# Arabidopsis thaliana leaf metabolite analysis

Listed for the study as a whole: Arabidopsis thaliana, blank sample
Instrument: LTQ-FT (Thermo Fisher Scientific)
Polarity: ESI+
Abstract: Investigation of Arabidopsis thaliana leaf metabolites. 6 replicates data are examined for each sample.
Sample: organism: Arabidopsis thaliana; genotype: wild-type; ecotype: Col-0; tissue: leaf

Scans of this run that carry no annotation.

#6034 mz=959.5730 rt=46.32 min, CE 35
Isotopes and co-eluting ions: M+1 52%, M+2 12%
405.249   2
519.261   8
681.364   100
682.314   29
797.432   5
798.502   2

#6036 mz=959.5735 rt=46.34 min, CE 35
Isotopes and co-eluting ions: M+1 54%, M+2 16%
405.140   2
519.244   9
520.211   3
681.365   100
682.343   30
797.554   5
798.637   4

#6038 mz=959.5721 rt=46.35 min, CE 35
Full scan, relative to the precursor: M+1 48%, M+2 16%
519.321   9
520.429   3
681.389   100
682.340   31
797.458   5
798.537   3

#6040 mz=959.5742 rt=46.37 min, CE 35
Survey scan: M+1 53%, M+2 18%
405.234   2
519.349   8
520.294   3
681.379   100
682.334   31
797.483   6
798.516   3

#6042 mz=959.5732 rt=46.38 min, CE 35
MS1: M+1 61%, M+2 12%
519.303   9
520.340   3
681.312   100
682.341   30
797.506   6
798.525   2

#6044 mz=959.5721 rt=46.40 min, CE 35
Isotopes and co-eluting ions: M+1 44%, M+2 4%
405.083   2
519.272   9
520.332   2
681.373   100
682.341   29
797.469   6
798.540   3

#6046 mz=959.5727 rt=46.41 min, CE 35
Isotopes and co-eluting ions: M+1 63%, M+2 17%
519.283   8
520.354   2
681.304   100
682.334   30
797.453   6
798.509   3

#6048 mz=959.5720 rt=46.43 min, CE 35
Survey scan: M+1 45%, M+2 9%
519.325   8
520.339   3
681.295   100
682.338   31
797.470   4
798.603   2

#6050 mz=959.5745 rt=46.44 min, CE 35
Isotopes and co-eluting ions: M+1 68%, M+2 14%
519.332   9
681.299   100
682.315   31
797.482   5
798.515   3

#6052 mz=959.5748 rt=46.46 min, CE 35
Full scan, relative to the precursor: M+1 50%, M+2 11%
405.223   2
519.303   8
681.345   100
682.368   30
797.487   6
798.403   3

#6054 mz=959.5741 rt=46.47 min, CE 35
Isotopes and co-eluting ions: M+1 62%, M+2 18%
405.100   3
519.324   10
681.323   100
682.314   28
797.510   6
798.567   3

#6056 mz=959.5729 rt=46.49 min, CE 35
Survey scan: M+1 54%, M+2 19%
519.306   8
520.306   3
681.305   100
682.401   31
797.395   5
798.508   3

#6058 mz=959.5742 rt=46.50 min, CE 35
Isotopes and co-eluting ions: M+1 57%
519.238   9
681.380   100
682.421   28
797.484   5
798.496   2

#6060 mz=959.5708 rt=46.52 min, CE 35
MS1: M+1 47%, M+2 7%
519.306   11
520.409   2
681.328   100
682.302   31
797.460   6
798.603   3

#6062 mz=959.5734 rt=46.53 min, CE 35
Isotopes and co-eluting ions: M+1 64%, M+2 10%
519.358   9
520.415   2
681.315   100
682.333   29
797.438   6
798.491   3

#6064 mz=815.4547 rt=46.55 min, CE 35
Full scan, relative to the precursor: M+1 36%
411.201   4
425.248   7
440.060   3
505.258   11
506.202   2
523.280   100
524.356   19
533.254   65
534.422   15
549.404   2
653.515   4
703.409   2
717.392   10
718.505   3

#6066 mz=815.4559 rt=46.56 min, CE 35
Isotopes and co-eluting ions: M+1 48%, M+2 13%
411.256   4
425.225   7
426.325   2
441.230   2
505.234   10
506.261   3
523.240   100
524.387   19
533.202   62
534.326   16
549.266   3
551.324   3
653.544   4
703.302   4
717.307   10
718.374   2

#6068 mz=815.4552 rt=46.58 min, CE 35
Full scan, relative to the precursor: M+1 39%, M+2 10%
411.200   3
425.187   7
505.205   14
506.316   3
523.256   100
524.275   20
533.285   65
534.263   14
549.324   3
551.214   7
653.311   3
703.351   4
704.391   2
717.331   7
718.363   3

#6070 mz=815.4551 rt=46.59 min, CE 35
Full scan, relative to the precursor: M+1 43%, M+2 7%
411.211   3
425.144   6
505.232   24
506.237   6
523.252   100
524.305   21
533.300   63
534.302   16
551.269   9
552.340   2
653.405   3
703.394   3
717.465   8

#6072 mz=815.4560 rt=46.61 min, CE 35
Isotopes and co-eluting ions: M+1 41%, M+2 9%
411.184   4
425.108   8
505.208   48
506.308   13
523.231   100
524.258   24
533.261   58
534.309   14
549.306   3
551.267   19
552.363   5
653.498   4
703.496   4
704.316   3
717.416   6
718.353   2

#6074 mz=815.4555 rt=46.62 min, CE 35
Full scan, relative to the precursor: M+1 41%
411.173   3
425.152   10
505.253   90
506.332   18
521.216   3
523.249   100
524.373   20
533.274   58
534.362   16
551.285   34
552.296   8
653.439   5
703.505   5
717.371   6
718.355   2
745.457   3

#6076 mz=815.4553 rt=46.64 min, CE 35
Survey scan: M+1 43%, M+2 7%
411.278   4
425.182   4
440.135   2
505.241   100
506.272   21
523.221   60
524.279   10
533.212   38
534.207   9
551.215   43
552.367   12
653.229   5
703.311   3
717.381   4
745.703   2

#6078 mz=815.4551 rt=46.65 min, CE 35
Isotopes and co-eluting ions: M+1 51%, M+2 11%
333.222   2
425.306   4
505.261   100
506.355   20
523.273   39
524.369   11
533.283   24
534.387   6
549.270   2
551.291   46
552.286   11
653.483   4
717.374   3
745.333   4

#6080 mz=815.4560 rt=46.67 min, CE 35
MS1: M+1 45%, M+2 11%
333.363   3
425.325   2
505.219   100
506.196   23
523.267   27
524.331   7
533.225   16
534.215   4
549.379   2
551.281   45
552.354   11
653.471   4
717.431   3

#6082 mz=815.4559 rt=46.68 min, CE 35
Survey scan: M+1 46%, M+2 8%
333.238   2
425.286   2
505.279   100
506.262   23
523.234   18
524.187   3
533.372   11
551.230   43
552.239   12
745.289   4

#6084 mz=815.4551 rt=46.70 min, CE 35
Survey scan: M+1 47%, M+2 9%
425.236   2
505.226   100
506.262   20
523.272   14
524.322   2
533.305   8
549.281   2
551.258   45
552.267   10
653.474   3
745.400   3

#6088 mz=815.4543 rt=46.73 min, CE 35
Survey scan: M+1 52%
333.255   2
505.243   100
506.350   23
523.173   11
524.291   2
533.251   9
549.264   2
551.286   45
552.276   10
653.492   3
745.424   3

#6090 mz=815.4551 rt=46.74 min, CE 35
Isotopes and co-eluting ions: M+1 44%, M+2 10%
425.245   2
505.255   100
506.355   16
523.177   10
524.267   3
533.259   5
551.260   36
552.296   11
745.450   2
746.427   2

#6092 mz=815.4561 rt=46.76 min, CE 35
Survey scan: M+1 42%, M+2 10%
333.335   2
425.252   3
505.230   100
506.223   21
523.247   15
524.292   3
533.218   10
534.337   3
551.263   44
552.280   11
653.484   3
745.383   3

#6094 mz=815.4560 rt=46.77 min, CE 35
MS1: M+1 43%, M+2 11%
425.228   4
505.265   100
506.218   22
523.213   18
524.334   3
533.257   12
534.365   3
551.278   50
552.279   13
717.336   4
745.547   3

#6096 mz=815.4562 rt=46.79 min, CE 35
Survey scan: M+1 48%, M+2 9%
333.164   3
425.366   4
505.253   100
506.248   20
523.272   23
524.324   4
533.330   17
534.407   4
551.263   46
552.306   11
653.504   4
717.323   3
745.447   5

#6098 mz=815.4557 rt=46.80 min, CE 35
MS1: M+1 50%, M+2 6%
333.226   3
425.199   4
440.012   2
505.263   100
506.300   20
523.223   34
524.264   7
533.306   21
534.378   6
549.409   2
551.250   46
552.389   9
653.410   4
689.461   2
703.413   2
717.431   6
718.391   2
745.284   3

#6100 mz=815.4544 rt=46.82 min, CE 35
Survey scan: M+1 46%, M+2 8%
425.293   5
440.014   3
505.268   100
506.282   19
523.192   41
524.306   9
533.267   26
534.313   5
549.141   3
550.639   2
551.252   43
552.369   12
653.386   3
703.331   3
717.400   5
745.376   4

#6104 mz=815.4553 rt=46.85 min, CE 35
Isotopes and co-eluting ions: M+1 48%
411.200   3
425.160   7
437.891   2
439.810   5
489.263   2
505.272   100
506.259   22
523.245   66
524.350   12
533.332   34
534.412   10
551.280   48
552.246   9
653.344   6
703.413   3
717.306   8
745.450   5

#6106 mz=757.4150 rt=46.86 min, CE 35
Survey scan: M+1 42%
465.241   100
466.195   20
533.237   78
534.244   22
595.363   2

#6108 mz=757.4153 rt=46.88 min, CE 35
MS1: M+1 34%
465.209   100
466.223   17
533.240   62
534.269   20
595.352   3

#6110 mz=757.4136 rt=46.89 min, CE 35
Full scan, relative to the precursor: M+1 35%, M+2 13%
465.187   100
466.238   21
533.283   87
534.268   19
595.455   3

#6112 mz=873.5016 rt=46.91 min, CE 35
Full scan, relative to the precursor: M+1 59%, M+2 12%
363.312   4
497.205   12
498.260   3
505.311   3
523.206   4
533.253   100
534.250   23
551.433   3
565.390   4
581.326   93
582.277   25
593.277   3
611.284   2
711.378   4
772.901   2
775.543   3
789.378   9
790.451   3
813.414   2
815.394   2

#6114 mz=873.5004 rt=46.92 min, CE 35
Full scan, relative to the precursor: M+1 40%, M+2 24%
363.260   5
497.195   12
498.255   2
523.164   6
533.248   79
534.217   19
551.390   4
565.185   4
581.280   100
582.311   25
583.353   2
593.350   4
611.232   2
711.552   3
775.391   2
789.376   9
790.416   4
813.350   2
815.484   2

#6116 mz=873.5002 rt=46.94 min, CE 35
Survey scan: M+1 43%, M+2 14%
363.293   4
497.147   14
498.261   3
505.369   2
523.276   6
533.277   67
534.264   19
551.346   3
565.240   4
581.304   100
582.313   32
583.344   2
593.373   5
643.361   2
711.450   2
775.525   4
789.436   11
790.419   4

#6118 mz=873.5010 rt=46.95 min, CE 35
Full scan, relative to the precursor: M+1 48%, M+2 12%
363.214   4
419.230   2
497.227   11
523.218   4
533.209   58
534.217   13
551.420   2
565.366   2
581.295   100
582.265   22
593.252   4
711.417   3
772.782   2
775.505   3
789.382   9
790.452   2

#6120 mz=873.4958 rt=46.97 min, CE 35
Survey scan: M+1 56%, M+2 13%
363.291   3
497.257   13
523.323   3
533.317   54
534.285   14
551.396   3
565.410   4
581.324   100
582.266   25
593.293   3
711.363   3
775.403   4
789.348   8
790.504   4

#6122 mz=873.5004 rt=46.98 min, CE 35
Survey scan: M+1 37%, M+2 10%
497.188   14
505.373   2
523.393   6
533.303   54
534.282   12
565.231   3
581.264   100
582.301   23
711.378   2
775.496   3
789.347   9
790.533   4

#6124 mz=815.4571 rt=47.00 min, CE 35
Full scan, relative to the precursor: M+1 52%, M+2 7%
397.241   2
453.226   3
505.330   7
506.306   2
521.176   3
523.260   100
524.339   27
533.224   60
534.245   15
551.422   2
653.468   4
687.489   2
689.553   2
745.423   5
746.427   2

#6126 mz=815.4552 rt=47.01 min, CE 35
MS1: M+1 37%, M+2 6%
305.082   2
397.181   2
453.124   2
505.209   4
523.275   100
524.241   20
533.264   59
534.300   13
653.396   2
745.312   4
746.391   2

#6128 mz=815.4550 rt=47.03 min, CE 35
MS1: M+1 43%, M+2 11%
453.153   2
505.247   2
523.274   100
524.247   24
533.294   56
534.277   14
653.423   3
745.424   4

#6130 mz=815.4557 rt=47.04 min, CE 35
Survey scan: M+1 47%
453.289   2
523.250   100
524.266   19
533.204   60
534.235   14
689.319   2
745.348   5
746.357   2

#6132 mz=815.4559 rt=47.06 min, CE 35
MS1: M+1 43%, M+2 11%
397.338   2
453.266   2
523.266   100
524.373   18
533.217   54
534.313   17
653.498   2
689.403   3
745.493   5

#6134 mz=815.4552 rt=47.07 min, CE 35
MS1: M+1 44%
453.336   2
523.248   100
524.275   21
533.305   56
534.278   13
653.411   3
689.514   2
745.338   3
746.433   3

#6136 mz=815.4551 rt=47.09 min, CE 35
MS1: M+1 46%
397.225   3
453.038   2
523.247   100
524.262   24
533.271   56
534.366   15
653.310   3
745.368   5

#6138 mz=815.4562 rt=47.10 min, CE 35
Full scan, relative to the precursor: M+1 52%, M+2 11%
397.198   3
453.316   3
523.202   100
524.304   25
533.259   62
534.230   17
653.459   4
745.365   4

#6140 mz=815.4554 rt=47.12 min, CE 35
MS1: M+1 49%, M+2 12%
397.262   2
453.127   3
505.335   3
523.262   100
524.227   21
533.235   52
534.376   13
653.541   2
687.206   2
745.435   5

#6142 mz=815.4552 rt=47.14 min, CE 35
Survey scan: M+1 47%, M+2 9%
397.203   3
453.226   2
505.314   6
523.216   100
524.308   21
533.224   55
534.200   12
653.293   3
689.346   2
745.437   5

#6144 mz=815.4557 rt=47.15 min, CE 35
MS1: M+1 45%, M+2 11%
453.230   2
505.217   10
506.288   3
523.222   100
524.239   22
533.228   55
534.257   14
551.310   4
653.384   3
745.413   4

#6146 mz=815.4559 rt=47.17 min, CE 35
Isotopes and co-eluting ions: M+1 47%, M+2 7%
453.288   3
505.268   22
506.307   6
523.230   100
524.297   20
533.227   53
534.348   14
549.280   2
551.119   7
653.419   4
687.372   2
745.421   7

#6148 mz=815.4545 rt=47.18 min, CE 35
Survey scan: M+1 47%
305.189   2
439.892   2
453.251   2
505.247   39
506.292   9
521.238   2
523.220   100
524.292   20
533.266   49
534.286   16
549.283   4
551.161   10
552.217   4
653.417   4
654.477   2
745.433   2

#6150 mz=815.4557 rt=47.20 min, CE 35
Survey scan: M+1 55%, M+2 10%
453.300   3
505.257   75
506.241   16
521.148   4
523.215   100
524.278   24
533.270   51
534.381   13
549.241   9
551.188   26
552.210   5
653.476   4
745.337   3

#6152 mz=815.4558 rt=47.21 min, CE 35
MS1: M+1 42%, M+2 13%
333.228   3
453.386   2
489.329   3
505.254   100
506.288   19
521.165   8
522.245   2
523.244   79
524.290   17
533.251   52
534.223   13
549.209   11
550.310   4
551.286   33
552.376   7
653.315   3
745.387   4
797.471   2

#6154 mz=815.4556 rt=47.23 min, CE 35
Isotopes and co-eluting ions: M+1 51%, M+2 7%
333.235   2
440.008   3
505.256   100
506.291   23
521.247   9
522.263   4
523.175   52
524.180   9
533.261   40
534.279   8
549.310   7
550.260   4
551.251   32
552.213   9
653.462   6
745.474   2
797.501   3

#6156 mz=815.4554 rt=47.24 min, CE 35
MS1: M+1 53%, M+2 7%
333.269   3
439.977   2
505.237   100
506.292   21
521.232   8
522.481   3
523.231   32
524.349   6
533.275   25
534.361   8
549.278   11
550.245   3
551.258   30
552.318   7
653.379   3
797.363   3
